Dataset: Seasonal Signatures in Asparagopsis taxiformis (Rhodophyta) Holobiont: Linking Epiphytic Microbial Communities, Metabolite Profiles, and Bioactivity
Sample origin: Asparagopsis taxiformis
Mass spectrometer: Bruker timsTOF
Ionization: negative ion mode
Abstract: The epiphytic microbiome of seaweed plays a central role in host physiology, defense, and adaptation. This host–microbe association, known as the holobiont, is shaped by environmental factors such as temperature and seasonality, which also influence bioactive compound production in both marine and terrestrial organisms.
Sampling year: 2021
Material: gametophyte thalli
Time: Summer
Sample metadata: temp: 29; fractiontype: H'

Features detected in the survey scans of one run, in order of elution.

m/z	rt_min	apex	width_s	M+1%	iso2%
154.9473	0.26	1.5e3	11	-	-
318.8303	0.49	3.9e3	7	-	-
176.9187	0.49	3.7e3	7	-	-
178.9168	0.49	3.6e3	7	-	-
145.0505	0.49	3.4e3	12	-	-
386.8565	0.49	3.1e3	7	-	-
388.8545	0.49	2.6e3	8	-	-
176.9359	0.49	2.5e3	14	-	-
105.0193	0.49	2.2e3	9	-	-
400.7872	0.52	3.9e3	7	-	-
124.9890	0.52	3.8e3	7	-	-
340.7660	0.52	3.7e3	7	-	-
166.8975	0.52	3.3e3	11	-	-
137.0092	0.52	3.3e3	7	-	-
426.6618	0.52	3.2e3	7	-	-
153.0191	0.52	3.1e3	7	-	-
284.9258	0.52	2.9e3	7	-	-
406.7810	0.52	2.9e3	8	-	-
140.9830	0.52	2.8e3	7	-	-
344.8433	0.52	2.8e3	7	-	-
294.8024	0.52	2.7e3	7	-	-
227.0184	0.52	2.3e3	9	-	-
450.7712	0.55	3.0e3	14	-	-
202.8357	0.58	2.5e3	21	-	-
255.2330	0.58	1.9e3	36	-	-
198.8396	0.60	2.6e3	22	-	-
452.7693	0.60	2.0e3	6	-	-
448.7728	0.62	1.8e3	11	-	-
179.8441	0.66	1.5e3	6	-	-
358.8227	0.68	1.1e3	8	-	-
215.8490	0.69	2.5e3	15	-	-
213.8509	0.71	1.5e3	9	-	-
217.8471	0.73	1.7e3	5	-	-
360.8195	0.76	1.8e3	23	-	-
188.9395	0.76	1.4e3	14	-	-
386.7376	0.78	1.6e3	10	-	-
148.9642	0.78	1.4e3	18	-	-
407.6769	0.78	1.0e3	9	-	-
214.8937	0.80	2.5e3	21	-	-
212.8958	0.84	2.2e3	19	-	-
218.0063	0.88	3.2e3	64	-	-
143.9154	0.91	1.7e3	23	-	-
198.9530	0.91	1.3e3	5	-	-
256.8906	0.97	3.3e3	70	-	-
190.9184	0.97	1.9e3	28	-	-
282.8704	1.05	1.2e3	7	-	-
219.9071	1.09	1.4e3	6	-	-
173.0130	1.10	1.6e3	39	-	-
198.9533	1.10	1.4e3	8	-	-
322.8625	1.12	2.5e3	93	-	-
298.9010	1.14	1.5e3	45	-	-
202.9873	1.17	3.1e3	45	-	-
132.9817	1.17	1.9e3	95	-	-
219.9066	1.19	1.3e3	11	-	-
255.2332	1.21	1.3e3	16	-	-
252.8926	1.48	1.5e3	47	-	-
280.8738	1.48	1.3e3	11	-	-
178.8443	1.53	1.5e3	6	-	-
121.0293	1.55	3.1e3	50	-	-
360.8200	1.55	1.7e3	34	-	-
235.9051	1.57	1.6e3	33	-	-
388.8340	1.58	2.3e3	88	-	-
428.8264	1.62	1.2e3	12	-	-
156.9431	1.64	2.5e3	212	-	-
173.0132	1.65	1.4e3	15	-	-
264.9254	1.72	1.6e3	101	-	-
190.9186	1.74	1.1e3	11	-	-
235.9050	1.76	1.6e3	27	-	-
116.9505	1.77	1.7e3	58	-	-
117.9285	1.77	1.5e3	6	-	-
255.2327	1.77	1.3e3	9	-	-
306.8971	1.77	1.2e3	5	-	-
214.8347	1.81	1.3e3	9	-	-
280.8737	1.82	1.2e3	34	-	-
198.9535	1.98	1.6e3	62	-	-
117.9286	1.98	1.1e3	8	-	-
117.9285	2.25	1.4e3	20	-	-
116.9506	2.32	1.4e3	22	-	-
280.8736	2.32	1.2e3	9	-	-
180.8271	2.51	1.4e3	45	-	-
184.8227	2.58	1.1e3	9	-	-
100.9859	2.60	1.2e3	9	-	-
174.8410	2.61	1.4e3	11	-	-
346.8464	2.68	1.2e3	8	-	-
255.2330	2.77	1.5e3	12	-	-
176.9359	2.80	1.2e3	9	-	-
184.8226	3.06	1.2e3	11	-	-
264.9253	3.16	1.2e3	14	-	-
180.8269	3.20	1.3e3	21	-	-
255.2327	3.23	1.2e3	5	-	-
264.9256	3.33	1.3e3	11	-	-
346.8459	3.35	1.6e3	34	-	-
144.9753	3.40	1.3e3	17	-	-
246.9269	3.44	2.1e3	48	-	-
328.8794	3.62	3.0e3	154	-	-
248.8146	3.64	2.1e3	50	-	-
194.9059	3.68	3.4e3	139	-	-
288.8870	3.69	1.8e3	173	-	-
174.9926	3.75	1.4e3	10	-	-
346.8469	3.75	1.3e3	25	-	-
122.0247	3.83	2.0e3	25	-	-
100.9858	3.85	2.0e3	120	-	-
262.9074	3.93	1.4e3	19	-	-
246.9275	4.07	1.2e3	7	-	-
143.9155	4.09	1.6e3	204	-	-
394.8507	4.11	2.3e3	178	-	-
276.8093	4.14	3.5e3	22	-	-
294.9038	4.14	3.2e3	105	-	-
312.9140	4.14	2.3e3	102	-	-
208.0615	4.14	1.6e3	28	-	-
400.8676	4.16	2.3e3	86	-	-
274.8120	4.16	1.4e3	14	-	-
278.8072	4.19	2.0e3	23	-	-
204.9132	4.21	1.4e3	77	-	-
418.6777	4.21	1.3e3	14	-	-
420.1868	4.29	3.5e3	7	-	-
466.6643	4.41	1.9e3	20	-	-
464.6651	4.43	1.5e3	27	-	-
296.7599	4.43	1.2e3	26	-	-
156.9432	4.47	1.4e3	10	-	-
178.8445	4.47	1.1e3	6	-	-
201.0251	4.47	1.1e3	13	-	-
434.8430	4.48	1.0e3	8	-	-
195.1024	4.50	2.4e3	37	-	-
318.7611	4.52	2.5e3	14	-	-
334.8962	4.53	3.8e3	113	-	-
324.7546	4.53	3.2e3	14	-	-
255.1246	4.53	1.3e3	6	-	-
440.7281	4.59	2.5e3	9	-	-
438.7298	4.60	2.3e3	12	-	-
304.9314	4.64	3.6e3	12	-	-
246.9263	4.64	1.4e3	16	-	-
179.0348	4.67	1.4e3	6	-	-
143.1075	4.69	3.2e3	11	-	-
366.7285	4.69	1.4e3	5	-	-
346.8427	4.69	1.4e3	8	-	-
180.8269	4.71	3.2e3	130	-	-
364.7305	4.72	1.3e3	10	-	-
209.1544	4.86	3.1e3	11	-	-
184.8227	4.88	3.4e3	200	-	-
195.1386	4.88	2.2e3	12	-	-
252.7510	4.88	1.7e3	23	-	-
324.7269	4.90	3.8e3	20	-	-
253.1443	4.90	3.2e3	12	-	-
491.0312	4.92	2.4e3	20	-	-
250.7532	4.92	1.7e3	22	-	-
332.7176	4.92	1.4e3	8	-	-
162.9599	4.95	1.7e3	91	-	-
178.0506	4.99	3.0e3	10	-	-
341.1140	5.01	3.6e3	12	-	-
294.1345	5.01	1.9e3	12	-	-
154.1235	5.03	2.1e3	7	-	-
368.7448	5.03	1.6e3	14	-	-
180.8420	5.03	1.4e3	24	-	-
310.0929	5.03	1.4e3	6	-	-
178.8440	5.03	1.3e3	22	-	-
199.1334	5.05	1.8e3	11	-	-
331.1297	5.07	1.3e3	8	-	-
269.1031	5.11	2.4e3	35	-	-
570.6883	5.11	1.4e3	6	-	-
458.6359	5.13	3.9e3	8	-	-
462.6318	5.13	3.8e3	8	-	-
562.5982	5.13	2.8e3	10	-	-
363.1549	5.13	2.2e3	10	-	-
482.6725	5.13	1.3e3	5	-	-
204.9130	5.13	1.1e3	12	-	-
564.5966	5.15	3.0e3	12	-	-
251.1652	5.15	1.7e3	6	-	-
566.5936	5.15	1.3e3	5	-	-
329.2331	5.19	3.6e3	19	-	-
297.1711	5.19	1.6e3	5	-	-
299.0443	5.21	2.3e3	36	-	-
498.7522	5.21	2.0e3	21	-	-
375.6736	5.21	1.5e3	22	-	-
500.7488	5.23	1.9e3	18	-	-
100.9858	5.23	1.5e3	31	-	-
393.1120	5.25	3.9e3	9	-	-
339.0985	5.25	2.3e3	6	-	-
196.0614	5.27	2.4e3	10	-	-
138.0559	5.27	1.5e3	9	-	-
315.1349	5.29	2.7e3	16	-	-
325.1656	5.29	2.2e3	7	-	-
373.6759	5.29	2.1e3	36	-	-
239.1652	5.31	2.3e3	5	-	-
228.8327	5.31	1.6e3	42	-	-
347.9743	5.33	3.5e3	9	-	-
488.9062	5.33	2.0e3	5	-	-
341.1970	5.35	2.6e3	5	-	-
301.0516	5.35	1.6e3	26	-	-
420.6756	5.35	1.5e3	26	-	-
261.0597	5.38	3.7e3	29	-	-
241.0751	5.38	2.3e3	30	-	-
221.0669	5.40	3.4e3	36	-	-
544.5385	5.40	2.9e3	7	-	-
500.1241	5.40	2.1e3	6	-	-
440.1814	5.42	3.7e3	10	-	-
311.1036	5.42	3.0e3	6	-	-
534.5490	5.42	3.0e3	9	-	-
638.5979	5.42	2.4e3	6	-	-
333.2116	5.42	2.2e3	8	-	-
